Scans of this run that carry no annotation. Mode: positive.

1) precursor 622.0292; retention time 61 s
small (≤ 10 %)	269.9376, 289.9413, 290.9249, 291.9384, 329.9591, 331.9527, 351.9574, 352.9426, 373.9630, 393.9695, 395.9649, 413.9760, 415.9719, 455.9867, 457.9828, 475.9935, 477.9899, 478.9869, 541.0112, 558.0161
medium (10–50 %)	540.0055
large (> 50 %)	622.0297

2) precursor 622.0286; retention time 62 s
small (≤ 10 %)	269.9345, 289.9430, 291.9383, 309.9510, 329.9554, 331.9539, 333.9482, 351.9595, 393.9698, 395.9648, 413.9751, 415.9698, 455.9870, 457.9828, 475.9948, 477.9890, 478.9876, 541.0092, 558.0173, 559.0203
medium (10–50 %)	540.0071
large (> 50 %)	622.0295

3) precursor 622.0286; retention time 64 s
small (≤ 10 %)	269.9355, 289.9434, 290.9284, 291.9366, 329.9561, 331.9525, 333.9478, 351.9590, 353.9542, 373.9586, 393.9696, 395.9655, 413.9757, 415.9693, 455.9871, 457.9808, 475.9934, 477.9881, 541.0075, 558.0167
medium (10–50 %)	540.0049
large (> 50 %)	622.0291

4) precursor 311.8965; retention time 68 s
small (≤ 10 %)	112.0889, 116.0702, 136.0611, 147.9411, 148.9377, 149.9441, 155.0975, 167.0318, 204.9799, 269.8720, 311.9009
medium (10–50 %)	171.1487, 190.9568, 199.1436, 209.8542, 211.8557, 264.8685, 281.8677
large (> 50 %)	203.9749, 205.9763, 241.8817, 243.8778

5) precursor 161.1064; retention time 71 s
small (≤ 10 %)	142.0595, 145.0835, 155.0589
medium (10–50 %)	115.0551, 117.0588, 117.0676, 143.0723
large (> 50 %)	144.0811

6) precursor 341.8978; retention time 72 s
small (≤ 10 %)	173.9525, 252.8742, 265.8824, 276.8725, 296.8884
medium (10–50 %)	129.0955, 136.0735, 155.0845, 163.0746, 212.9778, 223.0531, 263.1226, 280.8681, 293.8565, 294.8935, 295.8651, 295.8945, 304.8638
large (> 50 %)	214.9774, 264.8702, 266.8701, 293.8964

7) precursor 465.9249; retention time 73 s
small (≤ 10 %)	114.0351, 124.0897, 129.0325, 156.0570, 186.0733, 201.0564, 203.0716, 227.0221, 265.8709, 303.0821, 463.9243
medium (10–50 %)	128.0386, 141.0475, 185.0390, 202.0648, 262.8693, 264.8670, 266.8640, 465.9208
large (> 50 %)	127.0323

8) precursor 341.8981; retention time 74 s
small (≤ 10 %)	141.0992, 144.0810, 166.0621, 171.9538, 173.9411, 223.0321, 225.0679, 245.1116, 263.1088, 265.8711, 276.8643, 281.8625, 293.8593, 294.8955, 304.8584
medium (10–50 %)	212.9782, 214.9766, 264.8694, 266.8634, 280.8658, 295.8939
large (> 50 %)	293.8932

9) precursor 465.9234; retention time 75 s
small (≤ 10 %)	110.0727, 124.0870, 129.0282, 129.1033, 136.0765, 139.0343, 158.0704, 173.1272, 201.0544, 203.0689, 463.9268
medium (10–50 %)	128.0407, 141.0476, 156.0579, 185.0386, 262.8696, 264.8680, 266.8650, 465.9229
large (> 50 %)	127.0329, 202.0632

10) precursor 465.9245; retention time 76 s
small (≤ 10 %)	110.0707, 120.0822, 129.0399, 130.0516, 156.0615, 157.0412, 158.0709, 203.0633, 204.0637, 463.9217
medium (10–50 %)	128.0401, 141.0479, 185.0371, 262.8701, 264.8668, 266.8642, 465.9216
large (> 50 %)	127.0326, 202.0637

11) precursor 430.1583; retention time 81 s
small (≤ 10 %)	119.0756, 132.0439, 147.0749, 171.1162, 241.0842, 252.0985, 294.1115, 340.1319, 367.1274
medium (10–50 %)	254.1171, 270.1126, 280.0959, 293.1249, 298.1056, 311.1386, 315.1314, 316.1381, 339.1312, 357.1396, 386.1395
large (> 50 %)	269.1278, 385.1373

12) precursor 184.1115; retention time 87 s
small (≤ 10 %)	103.0338, 104.0561, 104.9699, 116.9729, 118.9341, 131.9732, 145.0892, 148.9775
medium (10–50 %)	97.9686, 103.0531, 184.1125
large (> 50 %)	105.0708

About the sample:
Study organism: Coral
Instrument: Q Exactive
Study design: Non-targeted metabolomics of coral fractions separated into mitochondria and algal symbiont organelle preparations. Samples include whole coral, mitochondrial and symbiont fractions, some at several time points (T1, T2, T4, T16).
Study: Coral Organelles
